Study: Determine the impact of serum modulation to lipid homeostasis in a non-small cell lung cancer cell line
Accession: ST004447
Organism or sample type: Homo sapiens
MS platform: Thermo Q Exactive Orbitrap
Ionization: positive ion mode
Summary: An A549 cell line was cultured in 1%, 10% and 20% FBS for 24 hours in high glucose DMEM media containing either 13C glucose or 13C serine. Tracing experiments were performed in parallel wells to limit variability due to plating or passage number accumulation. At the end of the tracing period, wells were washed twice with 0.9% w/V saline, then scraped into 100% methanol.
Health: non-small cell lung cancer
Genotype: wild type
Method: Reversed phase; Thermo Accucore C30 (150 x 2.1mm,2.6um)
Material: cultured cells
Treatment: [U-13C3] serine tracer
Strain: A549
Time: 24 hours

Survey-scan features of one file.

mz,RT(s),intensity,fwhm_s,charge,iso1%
372.099,1058,1.7e5,7,-,-
1147.831,1058,4.7e5,6,1,39
779.540,1058,3.4e5,9,2,52
822.584,1058,2.5e5,3,-,-
737.566,1058,2.2e5,20,-,-
520.507,1058,1.5e5,4,-,-
484.346,1058,1.4e5,12,-,-
782.060,1059,4.8e5,8,-,-
819.336,1059,4.3e5,5,-,-
464.212,1059,3.9e5,218,-,-
781.050,1059,3.3e5,2,-,-
839.511,1059,3.3e5,18,-,-
795.066,1059,1.8e5,2,-,-
649.516,1059,1.7e5,6,-,-
814.490,1059,1.7e5,11,-,-
925.267,1059,1.1e5,7,-,-
222.430,1059,9.3e4,5,-,-
204.921,1059,9.2e4,3,-,-
614.445,1060,3.0e5,5,-,-
756.039,1060,1.7e5,7,-,-
865.526,1060,1.6e5,3,-,-
798.590,1060,1.5e5,5,-,-
1158.319,1060,2.2e5,10,-,-
1117.301,1060,1.2e5,3,-,-
848.627,1061,2.7e5,17,-,-
249.132,1061,1.3e5,53,-,-
369.427,1061,9.4e4,9,-,-
581.491,1061,5.5e5,6,1,47
1147.327,1061,4.5e5,4,-,-
705.560,1061,2.7e5,3,-,-
788.554,1061,2.3e5,8,-,-
470.258,1061,1.6e5,6,-,-
753.523,1061,9.8e4,6,-,-
762.408,1062,3.0e5,30,-,-
636.495,1062,2.8e5,7,-,-
846.537,1062,2.7e5,6,1,56
1038.805,1062,1.7e5,7,-,-
240.109,1062,1.5e5,114,-,-
250.085,1062,1.5e5,31,-,-
496.274,1062,1.4e5,27,-,-
219.195,1062,1.1e5,11,-,-
519.137,1062,9.5e4,8,-,-
550.489,1062,2.8e5,6,-,-
630.330,1062,1.9e5,31,-,-
1117.802,1062,1.1e5,2,-,-
712.487,1063,3.2e5,7,1,57
795.066,1063,2.0e5,8,-,-
501.381,1063,1.9e5,18,-,-
1104.795,1063,1.8e5,5,-,-
556.440,1063,1.5e5,40,-,-
732.761,1063,1.5e5,6,-,-
604.536,1063,1.2e5,5,-,-
1130.309,1064,1.4e5,6,-,-
897.620,1064,1.2e5,4,-,-
549.486,1064,6.2e5,7,-,-
702.542,1064,4.1e5,20,1,44
1146.320,1064,3.1e5,13,-,-
743.576,1064,2.5e5,11,-,-
814.569,1064,1.6e5,10,-,-
851.249,1064,1.3e5,3,-,-
588.316,1064,1.3e5,5,-,-
528.373,1064,1.2e5,6,-,-
552.272,1065,1.6e5,11,-,-
718.594,1065,1.4e5,2,-,-
275.257,1065,1.0e5,6,-,-
902.642,1065,1.0e5,3,-,-
686.180,1065,9.5e4,11,-,-
893.297,1065,4.4e5,7,1,60
892.295,1065,4.0e5,7,-,-
221.635,1065,8.4e4,6,-,-
675.505,1066,2.5e5,18,-,-
664.489,1066,1.7e5,7,-,-
896.295,1066,1.2e5,10,-,-
763.583,1066,1.2e5,4,-,-
698.511,1066,9.4e4,3,-,-
731.066,1066,1.5e5,5,-,-
730.064,1066,1.5e5,3,-,-
731.581,1066,1.4e5,3,-,-
268.977,1066,1.2e5,12,-,-
742.055,1066,1.1e5,5,-,-
710.605,1067,5.2e5,8,-,-
578.125,1067,2.3e5,10,-,-
737.586,1067,2.3e5,8,-,-
798.528,1067,2.3e5,16,-,-
839.550,1067,1.8e5,12,-,-
697.478,1067,1.5e5,3,-,-
596.221,1067,1.1e5,10,-,-
525.535,1067,1.0e5,6,-,-
598.627,1068,1.9e5,7,-,-
698.358,1068,1.6e5,23,-,-
744.071,1068,1.6e5,2,2,74
895.294,1068,1.4e5,6,-,-
338.143,1068,1.4e5,26,-,-
651.566,1068,1.1e5,3,-,-
670.241,1068,1.1e5,8,-,-
738.501,1068,5.7e5,16,1,48
762.500,1068,4.8e5,7,1,75
356.068,1068,2.1e5,15,-,-
662.510,1068,1.5e5,10,-,-
914.643,1068,1.2e5,11,-,-
765.511,1068,1.0e5,6,-,-
736.582,1069,2.8e5,12,-,-
638.214,1069,2.2e5,9,1,46
755.576,1069,1.8e5,7,-,-
556.172,1069,1.5e5,23,-,-
319.283,1069,1.5e5,32,-,-
342.107,1069,1.4e5,17,-,-
593.157,1069,1.2e5,5,-,-
743.069,1069,1.1e5,5,-,-
285.099,1069,1.0e5,3,-,-
378.211,1069,8.5e4,5,-,-
696.475,1069,2.1e5,6,-,-
415.035,1069,1.6e5,9,-,-
427.392,1069,1.3e5,3,-,-
764.507,1070,3.0e5,6,-,-
1000.286,1070,1.2e5,15,-,-
577.125,1070,4.5e5,16,-,-
805.322,1070,3.6e5,6,-,-
444.419,1070,3.1e5,6,-,-
409.382,1070,1.1e5,3,-,-
820.603,1070,1.1e5,3,-,-
285.009,1070,9.5e4,6,-,-
281.050,1071,2.0e5,34,-,-
810.276,1071,1.9e5,3,-,-
930.603,1071,1.5e5,9,-,-
804.489,1071,1.4e5,16,-,-
805.573,1071,1.4e5,9,-,-
503.107,1071,1.2e5,11,-,-
773.518,1071,1.1e5,5,-,-
645.273,1071,9.9e4,9,-,-
318.190,1071,9.3e4,4,-,-
694.328,1071,8.9e4,6,-,-
778.535,1071,8.5e4,5,-,-
770.549,1072,5.9e5,6,1,24
910.629,1072,3.2e5,12,1,77
415.126,1072,2.9e5,18,-,-
788.293,1072,2.6e5,5,-,-
509.503,1072,2.4e5,12,-,-
810.500,1072,2.2e5,11,1,69
532.493,1072,1.9e5,5,-,-
248.058,1072,1.2e5,17,-,-
912.234,1072,8.6e4,4,-,-
908.235,1072,4.4e5,15,-,-
780.586,1072,3.3e5,11,1,52
615.178,1072,3.2e5,10,-,-
445.119,1072,2.5e5,366,-,-
255.100,1072,2.5e5,41,-,-
741.561,1072,2.4e5,21,-,-
762.598,1072,2.1e5,10,-,-
497.455,1072,1.9e5,5,-,-
781.050,1072,1.8e5,14,-,-
759.335,1072,1.2e5,8,-,-
520.394,1072,9.7e4,5,-,-
638.606,1073,2.9e5,8,1,52
783.069,1073,1.7e5,7,-,-
371.326,1073,1.3e5,13,-,-
588.316,1073,1.1e5,11,-,-
615.449,1073,9.7e4,5,-,-
822.540,1073,2.9e5,11,1,68
621.568,1073,2.7e5,7,-,-
815.564,1073,1.3e5,3,-,-
742.310,1073,1.0e5,4,-,-
484.347,1073,9.1e4,7,-,-
557.408,1073,9.1e4,9,-,-
926.268,1073,8.4e4,6,-,-
909.237,1074,3.4e5,16,1,84
812.556,1074,2.2e5,6,-,-
357.066,1074,1.6e5,24,-,-
874.552,1074,1.4e5,8,-,-
550.216,1074,1.4e5,10,-,-
537.448,1074,1.1e5,7,-,-
888.441,1074,1.1e5,6,-,-
590.228,1074,1.6e5,13,-,-
812.491,1074,1.3e5,13,1,62
369.427,1074,1.0e5,6,-,-
682.634,1075,2.2e5,6,1,61
787.517,1075,1.8e5,18,-,-
688.201,1075,1.2e5,4,-,-
275.257,1075,9.3e4,4,-,-
820.583,1076,5.7e5,10,1,53
814.558,1076,2.1e5,6,-,-
793.578,1076,1.4e5,5,-,-
332.330,1076,9.3e4,5,-,-
411.382,1076,8.7e4,3,-,-
620.564,1076,5.9e5,7,-,-
838.606,1076,2.2e5,12,-,-
739.570,1076,2.0e5,6,-,-
712.288,1076,1.0e5,3,-,-
763.528,1077,3.9e5,14,1,36
506.492,1077,1.8e5,5,-,-
524.503,1077,1.7e5,7,-,-
872.555,1077,1.1e5,4,-,-
666.529,1077,1.1e5,9,-,-
556.295,1077,8.9e4,6,-,-
846.598,1077,2.4e5,13,1,62
555.175,1077,2.0e5,38,-,-
789.544,1077,1.6e5,9,-,-
760.485,1077,1.3e5,5,-,-
789.574,1077,1.2e5,6,-,-
704.594,1078,5.4e5,3,-,-
